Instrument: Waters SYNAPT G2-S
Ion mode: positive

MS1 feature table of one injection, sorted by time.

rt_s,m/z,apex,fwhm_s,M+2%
1438,839.749,4.9e2,17,-
1438,325.132,4.4e2,9,-
1438,363.191,4.2e2,13,-
1438,787.745,3.6e2,10,-
1439,136.009,7.1e2,14,-
1439,947.780,4.2e2,23,-
1439,256.130,4.1e2,10,-
1439,165.106,3.3e2,5,-
1440,142.036,3.5e2,13,-
1440,232.097,3.5e2,4,-
1442,233.077,7.3e2,20,-
1442,255.221,4.0e2,16,-
1442,336.146,3.8e2,12,-
1442,120.010,3.6e2,40,-
1442,237.060,3.3e2,6,-
1442,151.020,3.3e2,22,-
1442,140.964,3.2e2,13,-
1442,182.186,5.6e2,13,-
1442,348.182,5.1e2,14,-
1442,351.103,3.8e2,3,-
1442,407.124,4.5e2,7,-
1442,241.228,3.6e2,2,-
1442,161.048,6.4e2,21,-
1442,199.003,3.9e2,23,-
1442,822.721,3.5e2,12,-
1444,62.990,4.9e2,4,-
1444,332.154,4.1e2,8,-
1444,338.162,6.1e2,28,-
1444,184.990,5.8e2,3,-
1444,150.025,4.9e2,5,-
1444,814.245,5.6e2,7,-
1444,946.276,3.9e2,5,-
1444,972.281,3.8e2,36,-
1444,269.108,3.6e2,10,-
1445,251.065,6.3e2,10,-
1445,273.140,4.4e2,17,-
1445,1107.306,4.1e2,1,-
1445,668.240,4.1e2,3,-
1445,246.071,3.6e2,22,-
1445,132.013,5.2e2,9,-
1445,280.130,3.7e2,16,-
1445,919.784,3.6e2,1,-
1445,796.699,3.5e2,15,-
1446,143.585,4.8e2,11,-
1446,921.281,4.4e2,11,-
1446,263.059,3.5e2,6,-
1446,279.085,3.3e2,5,-
1446,231.101,5.6e2,13,-
1446,945.779,3.7e2,14,-
1447,668.230,6.9e2,9,-
1448,656.216,6.6e2,15,-
1448,946.775,5.6e2,6,-
1448,301.275,4.9e2,7,-
1448,876.759,4.3e2,20,-
1448,823.720,4.2e2,12,-
1448,948.274,3.7e2,20,-
1450,213.091,5.2e2,11,-
1450,348.167,5.2e2,9,-
1450,457.173,3.8e2,7,-
1451,178.058,3.5e2,7,-
1453,300.137,3.3e2,24,-
1454,836.733,3.8e2,5,-
1455,231.098,5.0e2,5,-
1455,656.224,4.5e2,4,-
1455,953.788,3.5e2,10,-
1455,371.103,3.5e2,2,-
1455,140.964,4.1e2,3,-
1455,264.100,3.5e2,2,-
1456,117.035,6.1e2,13,-
1456,973.280,4.3e2,3,-
1456,265.042,4.0e2,11,-
1456,338.085,5.4e2,3,-
1456,132.013,4.7e2,3,-
1456,347.165,3.6e2,4,-
1456,79.984,3.4e2,14,-
1457,361.079,5.3e2,9,-
1457,348.163,4.4e2,15,-
1458,135.569,4.1e2,1,-
1458,214.196,4.0e2,12,-
1458,148.040,3.2e2,19,-
1458,305.077,3.9e2,19,-
1459,361.081,6.9e2,20,-
1459,867.286,4.6e2,8,-
1459,178.057,4.5e2,9,-
1459,332.151,4.2e2,12,-
1459,946.779,5.9e2,2,-
1459,161.049,5.1e2,13,-
1459,921.274,4.0e2,11,-
1460,154.979,3.5e2,18,-
1460,301.272,3.4e2,9,-
1460,457.173,3.3e2,18,-
1461,143.585,3.4e2,8,-
1461,920.778,3.4e2,7,-
1466,485.198,3.8e2,13,-
1466,822.711,3.3e2,18,-
1468,237.057,7.0e2,5,-
1468,121.029,4.3e2,9,-
1468,275.096,3.5e2,13,-
1468,259.103,4.5e2,22,-
1468,814.252,4.1e2,9,-
1468,134.027,3.8e2,8,-
1468,1079.312,4.8e2,10,-
1468,251.066,4.8e2,21,-
1468,919.781,3.7e2,6,-
1468,868.283,3.7e2,13,-
1468,461.129,3.6e2,40,-
1468,1186.323,3.4e2,2,-
1469,135.570,4.0e2,3,-
1469,317.079,3.4e2,2,-
1469,120.014,4.3e2,7,-
1469,165.104,4.2e2,4,-
1469,920.777,3.7e2,11,-
1469,361.177,3.7e2,14,-
1469,365.208,3.5e2,15,-
1469,293.040,5.6e2,24,-
1469,839.745,3.9e2,10,-
1469,241.228,3.8e2,19,-
1469,949.257,3.5e2,8,-
1469,973.274,3.3e2,23,-
1469,351.104,3.3e2,6,-
1469,132.017,3.9e2,4,-
1469,264.099,3.5e2,5,-
1470,246.112,3.3e2,12,-
1470,263.058,3.2e2,12,-
1470,165.107,3.4e2,6,-
1472,351.098,6.3e2,11,-
1473,656.220,6.7e2,4,-
1473,1078.313,3.4e2,4,-
1473,180.994,3.9e2,17,-
1473,974.278,3.2e2,6,-
1474,136.008,6.5e2,11,-
1474,395.049,4.7e2,6,-
1474,919.776,3.8e2,11,-
1474,444.163,5.3e2,12,-
1474,192.068,4.5e2,9,-
1474,371.314,3.7e2,21,-
1474,283.125,3.3e2,4,-
1476,814.251,4.1e2,6,-
1476,332.152,3.4e2,9,-
1477,448.118,5.8e2,5,-
1477,485.196,4.1e2,10,-
1477,179.050,3.3e2,6,-
1479,840.746,4.0e2,15,-
1479,389.115,3.6e2,30,-
1480,117.999,4.4e2,18,-
1480,264.099,4.2e2,9,-
1480,1106.804,3.7e2,6,-
1480,813.244,3.9e2,14,-
1482,135.571,3.6e2,10,-
1484,251.069,4.9e2,9,-
1484,293.042,4.7e2,13,-
1484,348.181,4.3e2,13,-
1484,656.214,6.2e2,11,-
1484,150.026,6.5e2,7,-
1484,205.085,4.0e2,3,-
1484,463.086,3.3e2,3,-
1485,133.010,3.6e2,6,-
1485,86.060,3.2e2,16,-
1486,136.012,4.5e2,13,-
1486,868.286,3.3e2,8,-
1487,161.048,5.3e2,7,-
1487,407.215,3.6e2,16,-
1487,1105.811,3.2e2,7,-
1487,338.082,4.9e2,5,-
1487,813.746,3.2e2,7,-
1487,448.118,4.0e2,7,-
1487,848.726,3.9e2,8,-
1490,317.078,5.0e2,9,-
1490,348.162,4.4e2,13,-
1490,238.101,4.1e2,8,-
1490,265.045,3.7e2,9,-
1491,231.102,5.4e2,7,-
1491,813.252,4.7e2,11,-
1493,814.747,5.9e2,5,-
1493,919.777,4.3e2,9,-
1493,1079.803,3.4e2,10,-
